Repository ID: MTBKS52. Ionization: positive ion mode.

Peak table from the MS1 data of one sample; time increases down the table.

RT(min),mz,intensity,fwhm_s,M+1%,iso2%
10.60,368.149,8.1e1,5,46,-
10.60,569.240,5.3e1,4,-,-
10.60,358.160,3.2e1,5,-,-
10.61,366.146,6.0e1,5,-,-
10.61,577.279,5.4e1,6,53,-
10.61,1048.532,2.7e1,6,-,-
10.61,1293.641,2.2e1,4,-,-
10.61,570.253,2.0e1,5,-,-
10.61,365.644,1.9e1,5,-,-
10.61,1324.600,1.5e1,4,-,-
10.62,577.288,6.4e1,6,-,-
10.62,627.238,2.2e1,3,-,-
10.63,617.273,4.7e1,5,-,-
10.63,618.287,2.0e1,3,-,-
10.64,648.198,1.8e1,4,-,-
10.65,304.298,3.5e1,5,-,-
10.66,140.991,2.0e1,4,-,-
10.66,1152.648,2.1e1,5,-,-
10.66,111.983,1.7e1,3,-,-
10.66,143.958,1.7e1,7,-,-
10.67,458.273,4.9e1,4,-,-
10.67,469.145,3.1e1,3,-,-
10.67,450.232,2.7e1,4,-,-
10.67,499.266,1.9e1,6,-,-
10.70,184.989,2.1e1,6,-,-
10.71,521.329,6.3e1,4,-,-
10.71,277.618,2.0e1,3,-,-
10.71,618.246,1.8e1,4,-,-
10.72,452.247,8.4e1,5,-,-
10.72,617.252,4.5e1,5,-,-
10.72,287.623,3.0e1,4,27,-
10.72,104.109,2.3e1,4,-,-
10.72,286.117,2.0e1,4,-,-
10.73,412.217,5.9e1,4,-,-
10.73,545.282,3.4e1,4,-,-
10.73,546.286,2.5e1,4,-,-
10.73,128.956,2.4e1,6,-,-
10.73,184.985,2.0e1,4,-,-
10.73,286.124,1.8e1,4,-,-
10.73,240.098,1.6e1,2,-,-
10.74,154.994,1.6e1,3,-,-
10.75,115.969,2.1e1,3,-,-
10.77,1046.560,2.7e1,8,-,-
10.77,143.963,1.7e1,6,-,-
10.80,139.991,3.6e1,12,-,-
10.80,184.990,3.1e1,8,18,-
10.80,115.965,2.6e1,4,-,-
10.82,112.517,1.6e1,21,-,-
10.83,111.982,1.7e1,6,-,-
10.85,158.964,8.1e1,23,-,-
10.86,130.969,3.0e1,27,-,-
10.88,1016.539,3.1e1,8,-,-
10.90,128.953,3.2e1,13,-,-
10.91,158.964,7.8e1,38,-,-
10.91,295.230,1.6e1,4,-,-
10.92,186.962,3.6e1,3,-,-
10.93,113.965,4.9e1,29,-,-
10.93,115.967,2.0e1,17,-,-
10.96,331.135,5.9e1,4,-,-
10.96,553.432,5.5e1,4,-,-
10.96,333.138,5.0e1,5,27,47
10.96,317.213,3.2e1,4,-,-
10.96,349.144,2.6e1,3,-,-
10.96,154.991,2.5e1,11,-,-
10.96,259.206,2.5e1,5,16,-
10.96,353.147,2.4e1,4,-,-
10.96,140.997,1.6e1,12,-,-
10.97,141.962,4.6e1,20,-,-
10.97,330.126,2.2e1,3,-,-
10.98,186.967,3.6e1,7,-,-
10.98,618.286,2.0e1,4,-,-
10.99,648.213,1.8e1,5,-,-
10.99,596.291,2.0e1,3,-,-
11.00,617.271,3.4e1,8,-,-
11.00,1017.530,2.0e1,12,-,-
11.01,775.447,1.8e1,7,-,-
11.02,1016.556,3.6e1,13,49,-
11.02,184.985,2.9e1,12,-,-
11.02,182.977,2.6e1,4,-,-
11.04,100.508,2.5e1,39,-,-
11.04,578.293,2.2e1,2,-,-
11.05,139.991,3.7e1,13,-,-
11.05,351.155,1.5e1,5,-,-
11.07,697.426,1.6e1,3,-,-
11.08,143.962,2.4e1,13,-,-
11.10,355.285,3.1e1,4,-,-
11.11,128.955,2.9e1,7,-,-
11.12,1063.435,3.0e1,4,50,97
11.12,229.041,1.7e1,4,-,-
11.13,559.180,6.8e1,6,-,-
11.13,600.190,2.7e1,4,-,-
11.13,461.196,2.6e1,4,-,-
11.13,563.185,2.2e1,4,-,-
11.14,558.172,7.4e1,5,-,-
11.14,561.181,5.9e1,5,-,-
11.14,281.087,2.6e1,6,-,-
11.14,302.979,2.2e1,5,-,-
11.15,561.174,4.4e1,7,42,-
11.15,533.211,1.9e1,7,60,-
11.15,1062.431,1.8e1,3,-,-
11.15,186.962,3.0e1,6,-,-
11.15,307.191,2.8e1,7,-,-
11.18,291.196,5.6e1,3,-,-
11.18,139.987,3.2e1,4,-,-
11.19,130.968,2.5e1,25,-,-
11.21,500.282,7.9e1,5,32,-
11.21,471.155,3.8e1,5,-,-
11.21,494.331,3.5e1,3,-,-
11.21,128.951,2.6e1,16,-,-
11.21,532.219,2.3e1,4,-,-
11.21,577.217,2.0e1,4,-,-
11.21,473.163,2.0e1,4,-,-
11.21,500.272,7.4e1,5,-,-
11.21,955.590,7.0e1,3,55,19
11.21,410.191,2.7e1,6,-,-
11.21,392.188,2.6e1,4,-,-
11.21,531.221,1.7e1,4,-,-
11.22,536.209,1.9e1,4,-,-
11.22,370.168,1.7e1,4,-,-
11.23,141.962,3.5e1,5,-,-
11.25,619.256,4.4e1,6,-,-
11.26,1061.656,6.6e1,2,-,-
11.26,997.636,5.8e1,4,-,-
11.26,547.298,5.3e1,4,58,-
11.26,287.629,5.2e1,3,-,-
11.26,288.635,4.8e1,4,-,-
11.26,139.992,3.1e1,6,-,-
11.26,278.624,2.4e1,3,-,-
11.26,546.795,4.4e1,3,-,-
11.26,622.266,2.4e1,4,-,-
11.26,806.475,2.0e1,5,-,-
11.27,548.297,6.1e1,5,57,-
11.27,806.959,2.7e1,3,-,-
11.27,1122.593,2.6e1,4,-,-
11.27,1152.542,2.5e1,4,-,-
11.28,1120.617,3.0e1,3,-,-
11.29,605.240,1.6e1,5,-,-
11.30,597.306,2.7e1,5,-,-
11.30,495.189,2.4e1,4,-,-
11.30,624.246,1.6e1,6,-,-
11.31,128.954,2.6e1,9,-,-
11.31,535.220,3.2e1,8,-,-
11.31,563.284,1.8e1,5,-,-
11.32,582.275,2.9e1,3,-,-
11.33,243.212,3.0e1,6,-,-
11.34,511.267,6.4e1,3,-,-
11.34,568.234,5.8e1,4,-,-
11.34,286.123,2.5e1,5,-,-
11.35,543.275,6.3e1,4,-,-
11.35,544.281,4.9e1,3,-,-
11.35,543.785,3.4e1,3,-,-
11.35,544.772,2.1e1,3,-,-
11.36,532.356,7.7e1,5,-,-
11.36,1036.603,5.4e1,4,55,-
11.36,561.393,4.4e1,3,-,-
11.36,431.191,2.9e1,3,-,-
11.36,545.262,2.8e1,4,-,-
11.36,610.248,1.7e1,5,-,-
11.37,355.283,6.2e1,5,-,-
11.37,625.310,2.2e1,4,-,-
11.37,141.961,3.0e1,10,-,-
11.37,697.420,2.0e1,4,-,-
11.37,143.964,1.6e1,11,-,-
11.37,504.290,1.6e1,4,-,-
11.38,263.242,5.2e1,4,-,-
11.38,696.427,4.0e1,5,-,-
11.38,733.309,1.8e1,5,-,-
11.39,111.520,2.9e1,49,-,-
11.41,139.991,3.6e1,8,-,-
11.42,158.962,4.9e1,8,-,-
11.43,1026.556,2.4e1,5,-,-
11.43,143.961,1.5e1,5,-,-
11.45,538.313,1.9e1,3,-,-
11.45,403.152,1.8e1,4,-,-
11.45,140.997,1.6e1,8,-,-
11.46,558.170,5.8e1,4,-,-
11.46,229.048,5.4e1,4,-,-
11.46,315.194,5.4e1,5,-,-
11.46,293.216,5.2e1,5,-,-
11.46,559.185,5.0e1,5,-,-
11.46,560.180,3.7e1,3,-,-
11.46,467.127,3.0e1,3,-,-
11.46,991.496,2.8e1,4,-,-
11.46,276.209,2.3e1,4,-,-
11.47,275.201,8.4e1,5,-,-
11.47,1009.511,8.2e1,5,-,-
11.47,561.181,7.6e1,6,-,-
11.47,337.272,6.2e1,6,-,-
11.47,1065.452,4.8e1,5,-,-
11.47,293.211,4.6e1,5,-,-
11.47,577.224,3.1e1,4,-,-
11.47,1006.533,2.3e1,5,-,-
11.47,281.092,2.0e1,6,-,-
11.48,508.286,6.4e1,7,-,-
11.48,1033.499,4.7e1,3,-,-
11.48,1038.479,4.4e1,5,-,-
11.48,469.128,4.2e1,7,-,-
11.48,1036.479,3.6e1,3,-,-
11.48,1034.525,2.2e1,4,-,-
11.48,480.042,2.2e1,4,-,-
11.48,1542.743,2.1e1,3,-,-
11.48,1461.858,1.8e1,3,-,-
11.48,260.213,1.7e1,6,-,-
11.48,471.254,4.5e1,3,-,-
11.48,534.218,4.3e1,4,-,-
11.48,563.187,4.3e1,6,-,-
11.48,535.228,2.5e1,4,-,-
11.49,559.175,4.8e1,4,-,-
11.49,1046.569,3.8e1,5,-,-
11.49,1066.447,3.1e1,6,-,-
11.49,300.979,2.1e1,4,-,-
11.50,998.627,7.5e1,4,-,-
11.50,1067.466,3.7e1,5,-,-
11.50,1069.465,3.1e1,6,-,-
11.50,526.763,2.3e1,5,-,-
11.50,302.977,2.3e1,3,-,-
11.50,562.188,2.0e1,3,-,-
11.51,1048.590,4.6e1,4,-,-
11.51,521.905,4.1e1,5,-,-
11.51,540.759,3.9e1,3,72,-
11.51,541.759,3.8e1,4,-,-
11.51,1077.519,2.6e1,4,88,-
11.51,240.096,1.9e1,5,-,-
11.52,1080.523,4.8e1,4,-,-
11.52,522.928,3.6e1,4,-,-
11.52,1051.576,2.0e1,3,-,-
11.53,1061.669,6.9e1,3,-,-
11.53,547.300,5.2e1,3,-,-
11.53,548.799,3.9e1,5,-,-
11.53,619.266,3.6e1,6,-,-
11.53,1084.541,2.5e1,2,-,-
11.53,558.284,2.3e1,3,-,-
11.53,289.133,1.8e1,3,-,-
11.53,806.957,1.8e1,3,-,-
11.55,112.517,1.6e1,25,-,-
11.56,141.960,2.5e1,4,-,-
11.56,287.129,2.5e1,8,-,-
11.56,596.326,2.2e1,3,-,-
11.56,141.991,1.6e1,4,-,-
11.57,635.208,8.3e1,6,-,-
11.57,601.270,5.9e1,6,-,-
11.57,423.277,5.7e1,5,-,-
11.57,561.269,5.6e1,5,-,-
11.58,633.203,6.6e1,7,45,-
11.58,574.240,2.0e1,3,-,-
11.59,632.204,3.6e1,7,-,-
11.59,545.789,3.6e1,5,-,-
11.59,1082.557,3.4e1,5,-,-
11.59,309.032,2.4e1,5,-,-
11.59,111.519,2.2e1,3,-,-
11.59,515.328,8.3e1,4,-,-
11.59,511.250,6.6e1,4,40,-
11.59,243.213,6.5e1,3,-,-
11.59,800.443,6.2e1,2,92,-
11.59,1149.527,4.9e1,2,75,-
11.59,553.284,4.4e1,6,-,-
11.59,1083.563,4.3e1,4,-,-
11.59,1147.510,3.7e1,4,-,-
11.59,596.311,2.9e1,4,-,-
11.59,406.179,2.8e1,6,-,-
11.59,1146.519,2.3e1,4,-,-
11.59,263.236,2.1e1,4,-,-
11.59,1058.609,2.1e1,3,-,-
11.59,516.324,1.9e1,4,-,-
11.59,229.144,1.7e1,6,-,-
11.60,544.275,7.5e1,5,69,-
11.60,311.034,4.5e1,4,-,-
11.60,542.774,4.4e1,5,-,-
11.60,1147.525,4.2e1,4,-,-
11.60,286.123,3.3e1,6,-,-
11.60,309.209,2.8e1,5,-,-
11.60,799.436,2.8e1,3,93,-
11.60,541.776,1.6e1,4,-,-
11.61,407.192,3.0e1,5,20,-
11.61,573.237,2.4e1,4,-,-
11.64,130.969,3.1e1,5,-,-
11.64,128.951,2.1e1,4,-,-
11.64,584.273,1.8e1,4,-,-
11.66,677.374,2.8e1,5,32,-
11.67,313.281,2.1e1,4,-,-
11.68,158.963,5.9e1,15,-,-
11.69,650.219,3.1e1,6,-,-
11.70,653.234,4.2e1,5,-,-
11.70,652.231,1.7e1,6,-,-
11.71,113.966,4.1e1,13,-,-
11.72,332.333,1.9e1,2,-,-
11.74,580.290,2.4e1,3,-,-
11.75,186.960,2.8e1,4,-,-
11.75,130.966,2.5e1,7,-,-
11.75,1103.067,2.3e1,6,99,-
11.75,333.155,1.7e1,5,-,-
11.76,335.154,3.7e1,3,-,-
11.76,544.265,2.4e1,7,-,-
11.76,504.266,2.2e1,2,-,-
11.77,353.169,2.4e1,5,-,-
11.77,374.160,1.6e1,2,-,-
11.78,1103.807,1.9e1,4,73,-
11.78,1103.331,1.6e1,4,-,-
11.80,455.295,3.5e1,4,-,-
11.80,128.956,2.8e1,6,-,-
11.80,313.276,2.6e1,4,-,-
11.81,112.518,1.9e1,8,-,-
11.81,494.327,2.6e1,6,27,-
11.81,186.982,1.9e1,4,-,-
11.81,223.988,1.6e1,6,-,-
11.82,141.962,4.0e1,4,-,-
11.83,184.986,3.2e1,15,-,-
11.83,128.953,2.2e1,5,-,-
11.86,143.960,3.3e1,10,-,-
11.87,158.962,4.8e1,3,-,-
11.88,561.189,2.2e1,6,-,-
11.89,940.514,1.8e1,4,-,-
11.90,486.149,2.0e1,6,-,-
11.91,261.222,4.5e1,10,-,-
11.91,560.199,2.0e1,7,-,-
11.92,939.493,2.4e1,5,-,-
11.92,560.187,2.2e1,6,-,-
11.92,563.188,2.2e1,7,-,-
11.92,529.254,8.3e1,5,38,-
11.93,455.220,8.2e1,8,-,-
11.93,253.050,2.8e1,4,-,-
11.93,523.279,2.6e1,4,-,-
11.93,165.989,1.8e1,18,-,-
11.94,415.228,4.9e1,8,-,-
11.95,141.962,3.4e1,18,-,-
11.96,182.972,3.0e1,5,-,-
11.96,143.963,2.4e1,5,-,-
11.96,337.278,2.1e1,6,-,-
11.97,489.159,3.0e1,5,-,-
11.97,140.998,1.9e1,4,-,-
11.97,434.242,3.4e1,6,-,-
11.98,545.387,1.8e1,4,-,-
11.99,112.517,2.2e1,4,-,-
11.99,487.158,1.8e1,6,-,-
12.00,528.411,2.5e1,3,-,-
12.00,277.215,1.7e1,5,-,-
12.02,677.376,5.7e1,5,-,-
12.02,489.337,5.2e1,5,-,-
12.02,331.289,3.3e1,4,-,-
12.02,484.393,3.1e1,5,-,-
12.02,467.360,1.9e1,5,-,-
12.03,445.313,7.6e1,5,-,-
12.03,356.156,2.1e1,5,52,-
12.03,672.421,1.8e1,6,-,-
12.03,440.363,3.9e1,4,-,-
12.03,128.952,2.4e1,7,-,-
12.03,468.385,1.8e1,5,-,-
12.03,708.305,1.7e1,4,-,-
12.04,140.994,2.4e1,5,-,-
12.05,379.306,4.2e1,4,-,-
12.05,366.324,3.9e1,5,-,-
12.05,410.347,2.9e1,7,-,-
12.05,396.333,2.6e1,4,-,-
12.06,380.336,4.1e1,6,-,-
12.07,415.222,2.0e1,3,-,-
12.07,112.518,1.8e1,6,-,-
12.08,128.956,2.1e1,6,-,-
12.08,130.967,1.9e1,18,-,-
12.09,415.299,2.6e1,4,-,-
12.11,158.964,5.2e1,46,-,-
12.12,476.280,3.9e1,5,-,-
12.12,510.220,2.2e1,4,-,-
12.12,553.206,1.7e1,2,-,-
12.14,141.000,2.1e1,8,-,-
12.14,161.097,1.6e1,3,-,-
12.14,262.145,4.2e1,3,-,-
12.14,275.123,1.7e1,6,-,-
12.15,949.640,2.5e1,3,-,-
12.15,314.026,1.6e1,3,-,-
12.16,991.689,2.8e1,4,-,-
12.16,500.162,2.3e1,5,-,-
12.17,598.284,6.1e1,5,-,-
12.17,524.299,5.6e1,4,41,-
12.17,297.144,5.0e1,5,-,-
12.17,991.672,3.5e1,5,57,-
12.17,653.229,2.8e1,5,32,-
12.17,296.141,2.8e1,5,-,-
12.17,275.628,2.7e1,4,-,-
12.17,182.971,2.3e1,7,-,-
12.17,298.144,2.3e1,6,-,-
12.17,276.633,2.1e1,5,-,-
12.17,1092.660,1.7e1,5,-,-
12.17,652.221,1.7e1,4,-,-
12.18,619.277,6.3e1,4,-,-
12.18,296.146,3.5e1,4,37,-
12.19,480.312,7.6e1,4,27,-
12.19,598.298,5.2e1,7,-,-
12.20,337.279,4.3e1,4,-,-
12.20,263.235,1.8e1,6,-,-
12.20,112.515,1.8e1,5,-,-
12.20,371.286,1.6e1,6,-,-
12.22,141.958,3.2e1,3,-,-
12.22,355.283,2.1e1,6,-,-
12.22,165.986,1.9e1,6,-,-
12.23,113.015,2.4e1,17,-,-
12.24,544.338,2.4e1,4,-,-
12.25,277.218,5.9e1,5,-,-
12.25,295.227,3.6e1,5,-,-
12.25,128.954,1.8e1,9,-,-
12.25,113.015,2.4e1,17,-,-
